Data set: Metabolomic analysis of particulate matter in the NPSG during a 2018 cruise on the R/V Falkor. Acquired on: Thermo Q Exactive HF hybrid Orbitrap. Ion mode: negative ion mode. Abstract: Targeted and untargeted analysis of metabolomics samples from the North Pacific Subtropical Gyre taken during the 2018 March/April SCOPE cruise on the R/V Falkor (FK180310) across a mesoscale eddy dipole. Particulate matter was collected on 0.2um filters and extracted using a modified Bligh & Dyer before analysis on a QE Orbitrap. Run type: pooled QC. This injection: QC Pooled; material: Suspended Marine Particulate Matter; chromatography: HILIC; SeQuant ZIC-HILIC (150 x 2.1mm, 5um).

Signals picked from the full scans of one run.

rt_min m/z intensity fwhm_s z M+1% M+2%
12.64 60.983 1.0e6 8 - - -
12.68 156.012 2.2e6 722 - - -
12.73 60.983 9.4e5 7 - - -
12.76 109.040 1.7e6 10 - - -
12.76 83.024 1.5e6 9 - - -
12.76 145.051 1.0e6 5 - - -
12.84 65.013 6.7e5 4 - - -
12.90 61.017 6.7e5 11 - - -
12.93 91.029 7.8e5 6 - - -
13.06 61.995 9.0e6 721 - - -
13.06 106.040 7.2e6 11 - - -
13.06 107.035 3.4e6 13 - - -
13.06 132.056 1.8e6 5 - - -
13.06 60.983 1.0e6 6 - - -
13.06 120.056 7.2e5 9 - - -
13.06 92.024 6.7e5 11 - - -
13.08 62.996 6.4e6 721 - - -
13.08 61.001 1.3e6 69 - - -
13.08 60.967 1.0e6 7 - - -
13.08 138.937 8.8e5 8 - - -
13.12 60.992 6.0e8 721 - - -
13.12 68.013 7.1e5 14 - - -
13.12 140.976 7.1e5 12 - - -
13.14 96.714 1.1e6 4 - - -
13.17 176.997 2.2e6 8 - - -
13.20 174.937 1.0e6 37 - - -
13.21 194.927 1.9e8 26 1 0 9
13.21 292.895 3.1e6 14 - - -
13.21 195.927 2.7e6 23 - - -
13.21 332.838 8.5e5 19 - - -
13.23 96.959 1.3e9 27 1 0 5
13.23 314.865 2.8e7 24 1 15 24
13.23 330.842 5.3e6 25 - - -
13.23 412.832 2.4e6 21 1 21 34
13.23 176.916 2.2e6 23 - - -
13.23 532.769 1.1e6 17 1 37 53
13.23 217.897 1.1e6 40 - - -
13.23 390.863 8.6e5 13 - - -
13.23 625.794 7.9e5 13 - - -
13.24 97.958 1.1e7 27 - - -
13.24 96.714 1.4e6 10 - - -
13.24 97.205 1.3e6 19 - - -
13.24 505.857 9.3e5 12 - - -
13.24 81.952 6.4e5 12 - - -
13.24 527.826 6.3e5 11 - - -
13.26 96.870 7.6e5 14 - - -
13.27 216.909 1.5e7 4 - - -
13.27 79.956 7.4e6 22 - - -
13.27 118.941 3.7e6 4 - - -
13.27 434.814 1.7e6 4 - - -
13.27 218.905 1.3e6 4 - - -
13.29 96.977 1.9e6 23 - - -
13.29 510.800 9.0e5 19 - - -
13.30 97.963 2.1e6 23 - - -
13.36 232.875 1.6e6 40 - - -
13.36 218.894 1.6e6 39 - - -
13.39 96.908 1.3e6 4 - - -
13.44 83.024 1.6e6 5 - - -
13.45 106.040 7.0e6 5 1 5 -
13.45 107.035 2.9e6 4 - - -
13.45 91.029 9.8e5 4 - - -
13.45 145.051 8.5e5 13 - - -
13.45 65.013 8.1e5 13 - - -
13.47 132.056 1.2e6 6 - - -
13.47 131.035 9.2e5 5 - - -
13.47 118.040 7.9e5 6 - - -
13.47 130.040 7.1e5 7 - - -
13.51 216.909 1.5e7 4 - - -
13.51 118.941 7.7e6 4 - - -
13.51 216.897 6.8e6 42 - - -
13.51 61.987 2.7e6 60 - - -
13.51 434.815 1.4e6 4 - - -
13.51 218.905 1.3e6 4 - - -
13.51 238.879 8.4e5 5 - - -
13.56 61.115 7.1e5 24 - - -
13.57 60.983 1.2e6 19 - - -
13.64 136.939 1.0e7 51 1 13 12
13.64 60.870 6.7e5 14 - - -
13.65 152.917 2.1e6 51 - - -
13.67 107.035 2.4e6 5 - - -
13.71 60.967 1.1e6 5 - - -
13.71 61.017 9.3e5 7 - - -
13.78 138.937 1.0e6 10 - - -
13.82 61.001 1.2e6 13 - - -
13.88 96.969 8.5e5 56 - - -
13.94 60.983 9.8e5 5 - - -
13.97 118.941 6.1e6 4 - - -
13.97 66.009 4.0e6 5 - - -
13.97 100.985 1.7e6 4 - - -
13.97 140.965 1.2e6 4 - - -
13.97 176.932 8.4e5 4 - - -
13.97 80.011 7.2e5 3 - - -
14.02 60.983 1.1e6 10 - - -
14.03 61.002 7.5e5 5 - - -
14.06 60.967 7.4e5 5 - - -
14.16 132.983 1.6e6 22 - - -
14.20 106.040 7.5e6 12 1 5 -
14.20 107.035 3.1e6 8 - - -
14.20 132.056 1.8e6 8 - - -
14.20 109.040 1.7e6 26 - - -
14.20 145.051 1.2e6 8 - - -
14.20 91.029 1.2e6 12 - - -
14.20 130.040 8.6e5 4 - - -
14.20 131.036 8.5e5 5 - - -
14.20 122.035 7.0e5 4 - - -
14.20 118.040 6.9e5 4 - - -
14.20 136.051 6.5e5 4 - - -
14.23 132.983 1.8e6 8 - - -
14.28 118.941 2.6e6 4 - - -
14.28 140.965 1.4e6 4 - - -
14.28 100.985 1.3e6 4 - - -
14.28 80.011 6.9e5 6 - - -
14.32 131.035 7.1e5 5 - - -
14.36 61.001 1.0e6 18 - - -
14.40 60.983 1.1e6 8 - - -
14.45 145.051 1.2e6 6 - - -
14.45 68.013 7.0e5 5 - - -
14.45 92.024 6.7e5 13 - - -
14.45 148.051 6.5e5 11 - - -
14.58 132.983 1.8e6 14 - - -
14.66 61.001 6.6e5 8 - - -
14.67 60.983 1.1e6 19 - - -
14.69 132.983 1.7e6 4 - - -
14.75 65.013 8.3e5 7 - - -
14.89 107.035 2.6e6 12 - - -
14.89 145.051 1.2e6 5 - - -
14.89 134.035 6.4e5 7 - - -
15.02 118.941 1.4e6 7 - - -
15.02 140.965 1.3e6 4 - - -
15.02 66.009 1.3e6 4 - - -
15.02 100.985 1.1e6 4 - - -
15.05 94.980 2.2e6 24 - - -
15.05 60.983 9.1e5 9 - - -
15.07 346.872 9.1e5 6 - - -
15.07 348.870 7.0e5 6 - - -
15.09 132.983 1.7e6 29 - - -
15.13 92.024 1.1e6 4 - - -
15.13 68.013 1.0e6 4 - - -
15.13 65.013 1.0e6 4 - - -
15.13 148.051 8.8e5 4 - - -
15.13 122.035 7.4e5 4 - - -
15.21 94.980 2.1e6 11 - - -
15.21 60.983 9.1e5 6 - - -
15.25 132.983 1.8e6 4 - - -
15.27 61.001 1.1e6 62 - - -
15.31 132.983 1.8e6 4 - - -
15.33 94.980 2.1e6 47 - - -
15.36 60.983 9.0e5 7 - - -
15.42 132.983 1.8e6 17 - - -
15.50 65.013 9.9e5 5 - - -
15.65 60.983 1.0e6 11 - - -
15.72 132.983 1.9e6 7 - - -
15.74 106.040 7.8e6 26 - - -
15.77 116.928 7.2e5 40 - - -
15.83 131.035 8.5e5 6 - - -
15.85 132.983 1.7e6 7 - - -
15.88 92.024 7.3e5 6 - - -
15.91 60.983 1.1e6 15 - - -
15.94 132.983 1.7e6 7 - - -
15.98 60.983 9.9e5 5 - - -
16.04 132.056 1.9e6 28 1 7 -
16.04 105.045 8.1e5 5 - - -
16.07 61.002 7.1e5 4 - - -
16.10 107.035 2.9e6 10 - - -
16.10 91.029 1.3e6 26 - - -
16.10 145.051 1.1e6 9 - - -
16.10 120.056 7.4e5 5 - - -
16.10 118.040 7.3e5 5 - - -
16.10 121.051 7.3e5 5 - - -
16.10 131.035 7.2e5 5 - - -
16.10 122.035 6.4e5 5 - - -
16.12 60.983 1.1e6 14 - - -
16.16 132.983 1.9e6 12 - - -
16.18 94.980 1.9e6 17 - - -
16.23 132.983 1.7e6 4 - - -
16.30 132.983 1.7e6 13 - - -
16.32 120.056 8.3e5 10 - - -
16.32 131.036 8.0e5 9 - - -
16.32 130.040 7.0e5 9 - - -
16.32 157.051 6.6e5 10 - - -
16.32 105.045 6.5e5 11 - - -
16.33 60.983 9.1e5 14 - - -
16.33 118.040 6.5e5 9 - - -
16.51 60.983 1.0e6 11 - - -
16.54 132.983 1.7e6 8 - - -
16.57 109.040 2.8e6 15 - - -
16.57 83.024 2.6e6 4 - - -
16.57 92.024 9.8e5 5 - - -
16.57 65.013 9.4e5 11 - - -
16.57 148.051 8.8e5 14 - - -
16.57 82.029 8.7e5 8 - - -
16.57 122.035 8.5e5 5 - - -
16.57 136.051 7.9e5 4 - - -
16.57 66.009 7.7e5 11 - - -
16.57 163.062 7.4e5 4 - - -
16.62 96.959 2.5e6 4 - - -
16.62 94.980 1.8e6 20 - - -
16.77 132.983 1.9e6 14 - - -
16.80 94.979 1.7e6 4 - - -
16.85 60.983 8.7e5 4 - - -
16.89 132.983 1.9e6 15 - - -
16.91 61.001 1.1e6 68 - - -
16.97 60.983 1.1e6 10 - - -
16.99 131.035 7.1e5 5 - - -
17.05 61.115 7.1e5 18 - - -
17.05 61.001 6.9e5 17 - - -
17.05 60.870 6.5e5 5 - - -
17.05 60.967 6.4e5 12 - - -
17.09 134.035 7.1e5 8 - - -
17.14 60.983 1.0e6 5 - - -
17.20 94.980 1.8e6 25 - - -
17.20 60.983 1.0e6 6 - - -
17.23 61.115 7.0e5 8 - - -
17.23 60.870 6.9e5 5 - - -
17.40 109.040 2.4e6 10 - - -
17.40 82.029 7.2e5 4 - - -
17.44 131.035 7.1e5 19 - - -
17.46 122.035 7.0e5 7 - - -
17.47 94.980 1.7e6 12 - - -
17.53 60.983 9.9e5 15 - - -
17.55 109.040 1.8e6 7 - - -
17.61 132.983 2.0e6 28 - - -
17.68 75.993 1.2e6 420 - - -
17.76 94.980 1.7e6 11 - - -
17.76 60.983 8.0e5 5 - - -
17.84 60.983 1.1e6 21 - - -
17.88 61.115 7.2e5 6 - - -
17.93 94.979 1.7e6 13 - - -
17.96 106.040 8.0e6 7 - - -
17.96 107.035 3.5e6 4 1 4 -
17.96 132.056 1.9e6 6 - - -
17.96 109.040 1.9e6 5 - - -
17.96 145.051 1.3e6 4 - - -
17.96 91.029 1.3e6 8 - - -
17.96 131.035 9.8e5 4 - - -
17.96 121.051 8.6e5 4 - - -
17.96 163.062 8.6e5 4 - - -
17.96 130.040 8.6e5 4 - - -
17.96 105.045 8.2e5 4 - - -
17.96 120.056 8.1e5 4 - - -
17.96 134.035 8.1e5 4 - - -
17.96 122.035 7.8e5 4 - - -
17.96 118.040 7.7e5 4 - - -
17.96 148.051 7.7e5 10 - - -
17.96 171.067 6.8e5 4 - - -
17.96 159.067 6.5e5 4 - - -
18.14 60.983 1.2e6 17 - - -
18.16 61.017 6.5e5 12 - - -
18.22 60.967 6.9e5 7 - - -
18.22 60.870 6.5e5 7 - - -
18.23 132.983 2.0e6 46 - - -
18.25 94.979 1.6e6 21 - - -
18.49 92.024 8.7e5 14 - - -
18.51 83.024 2.5e6 31 1 4 -
18.51 109.040 2.4e6 12 - - -
18.54 132.983 1.7e6 13 - - -
18.55 60.983 1.1e6 16 - - -
18.57 94.979 1.5e6 13 - - -
18.61 107.035 2.8e6 24 - - -
18.61 109.040 2.7e6 22 - - -
18.61 145.051 1.2e6 15 - - -
18.61 65.013 1.2e6 11 - - -
18.61 66.009 9.8e5 14 - - -
18.61 122.035 9.4e5 11 - - -
18.61 134.035 7.9e5 15 - - -
18.61 95.024 6.4e5 12 - - -
18.63 61.115 6.9e5 5 - - -
18.64 60.983 1.0e6 5 - - -
18.81 94.979 1.7e6 28 - - -
18.84 132.983 1.8e6 24 - - -
18.84 60.870 6.6e5 7 - - -
18.84 131.035 6.5e5 25 - - -
18.86 74.993 8.1e6 421 - - -
18.86 90.970 4.7e6 416 - - -
18.86 180.958 1.4e6 5 - - -
18.86 60.983 1.1e6 13 - - -
18.86 156.942 7.0e5 4 - - -
18.89 148.961 9.4e5 395 - - -
18.93 60.983 1.1e6 5 - - -
18.95 148.051 9.0e5 14 - - -
19.01 109.040 2.2e6 15 - - -
19.01 60.983 8.8e5 12 - - -
19.08 132.983 1.6e6 7 - - -
19.21 60.983 1.1e6 16 - - -
19.22 76.990 1.3e6 418 - - -
19.22 145.051 1.1e6 7 - - -
19.31 132.983 1.5e6 17 - - -
19.31 94.980 1.5e6 18 - - -
19.31 130.040 9.1e5 5 - - -
19.31 118.040 8.5e5 9 - - -
19.31 107.024 7.5e5 9 - - -
19.33 106.040 9.9e6 9 1 5 -
19.33 60.983 1.1e6 15 - - -
19.33 134.035 9.7e5 8 - - -
19.33 131.035 9.6e5 9 - - -
19.33 105.045 8.8e5 10 - - -
19.33 120.056 7.9e5 9 - - -
19.33 121.051 7.8e5 9 - - -
19.34 107.035 3.8e6 9 - - -
19.34 83.024 2.9e6 16 - - -
19.34 132.056 1.8e6 28 1 8 -
19.34 91.029 1.7e6 24 - - -
19.34 145.051 1.6e6 7 1 8 -
19.34 122.035 1.3e6 8 - - -
19.34 66.009 1.1e6 7 - - -
19.34 163.062 8.6e5 8 - - -
19.34 65.997 8.3e5 8 - - -
19.63 94.979 1.4e6 5 - - -
19.63 145.051 1.3e6 8 - - -
19.66 60.983 1.0e6 8 - - -
19.69 60.983 9.2e5 7 - - -
19.74 94.979 1.4e6 6 - - -
19.82 132.983 1.5e6 16 - - -
19.83 94.979 1.5e6 9 - - -
19.86 120.056 7.4e5 18 - - -
19.97 68.013 1.7e6 16 - - -
19.97 65.013 1.5e6 4 - - -
19.97 60.983 1.1e6 22 - - -
19.97 66.009 9.4e5 5 - - -
19.97 95.024 7.9e5 5 - - -
19.97 65.997 6.6e5 14 - - -
19.98 61.001 8.6e5 8 - - -
20.05 132.983 1.4e6 8 - - -
20.06 94.980 1.4e6 11 - - -
20.08 100.985 1.1e6 47 - - -
20.09 82.029 9.5e5 25 - - -
20.11 109.040 3.2e6 27 - - -
20.11 136.051 1.1e6 15 - - -
20.11 122.035 8.9e5 7 - - -
20.11 81.045 6.5e5 23 - - -
20.29 132.983 1.5e6 16 - - -
20.32 94.980 1.4e6 14 - - -
20.34 60.983 1.1e6 5 - - -
20.43 118.040 7.1e5 8 - - -
20.44 132.983 1.3e6 12 - - -
20.44 94.979 1.3e6 6 - - -
20.46 60.983 9.8e5 6 - - -
20.49 100.985 1.4e6 18 - - -
20.56 60.983 1.1e6 8 - - -
20.60 132.056 1.9e6 52 - - -
20.60 148.051 1.2e6 49 - - -
20.60 136.051 1.1e6 36 - - -
20.60 133.051 7.3e5 5 - - -
20.60 130.040 6.8e5 26 - - -
20.66 60.983 1.1e6 11 - - -
20.67 140.965 2.7e6 29 - - -
20.67 156.942 1.3e6 28 - - -
20.70 222.915 1.2e6 34 - - -
20.73 180.958 4.8e6 36 - - -
20.75 66.009 6.7e5 17 - - -
20.76 96.987 1.6e6 8 - - -
20.76 182.955 7.3e5 26 - - -
20.81 248.928 6.6e5 38 - - -
20.81 181.958 6.4e5 25 - - -
20.82 61.115 7.3e5 8 - - -
20.82 60.870 6.8e5 8 - - -
20.84 286.923 1.7e6 45 - - -
20.84 262.908 1.0e6 36 - - -
20.84 378.874 9.7e5 37 - - -
20.87 283.906 1.5e6 46 - - -
20.87 60.983 1.1e6 11 - - -
20.88 246.930 4.0e6 41 1 14 -
20.88 312.902 2.2e6 40 1 17 -
20.88 352.895 1.9e6 47 - - -
20.88 328.880 9.1e5 34 - - -
20.94 303.903 2.8e6 44 - - -
20.94 250.921 1.8e6 43 - - -
20.96 394.852 8.8e5 37 - - -
20.99 60.967 1.1e6 15 - - -
20.99 61.017 8.6e5 9 - - -
21.00 418.867 2.1e6 45 - - -
21.00 60.983 1.2e6 13 - - -
21.06 61.001 1.0e6 17 - - -
21.06 61.996 8.8e5 719 - - -
21.06 311.892 8.5e5 25 - - -
21.08 134.035 9.0e5 22 - - -
21.08 390.372 6.8e5 36 2 74 -
21.09 356.885 3.3e6 43 1 24 -
21.09 364.874 1.0e6 41 - - -
21.09 136.051 9.8e5 13 - - -
21.09 291.896 9.7e5 35 - - -
21.09 122.035 9.5e5 8 - - -
21.11 336.889 3.1e6 45 2 27 -
21.11 145.051 1.5e6 21 - - -
21.11 145.983 1.3e6 48 - - -
21.11 524.831 1.1e6 46 - - -
21.11 417.856 7.4e5 37 - - -
21.11 60.870 6.9e5 18 - - -
21.11 458.859 6.6e5 36 - - -
21.12 61.001 1.2e6 169 - - -
21.12 344.878 1.0e6 29 - - -
21.12 66.009 9.8e5 7 - - -
21.12 410.369 7.7e5 37 2 78 -
21.15 389.871 2.9e6 43 - - -
21.15 82.029 1.1e6 7 - - -
21.15 357.386 7.9e5 39 - - -
21.18 409.868 3.1e6 41 - - -
21.18 397.860 1.0e6 37 - - -
21.20 84.990 1.9e6 30 - - -
21.21 462.850 2.1e6 37 - - -
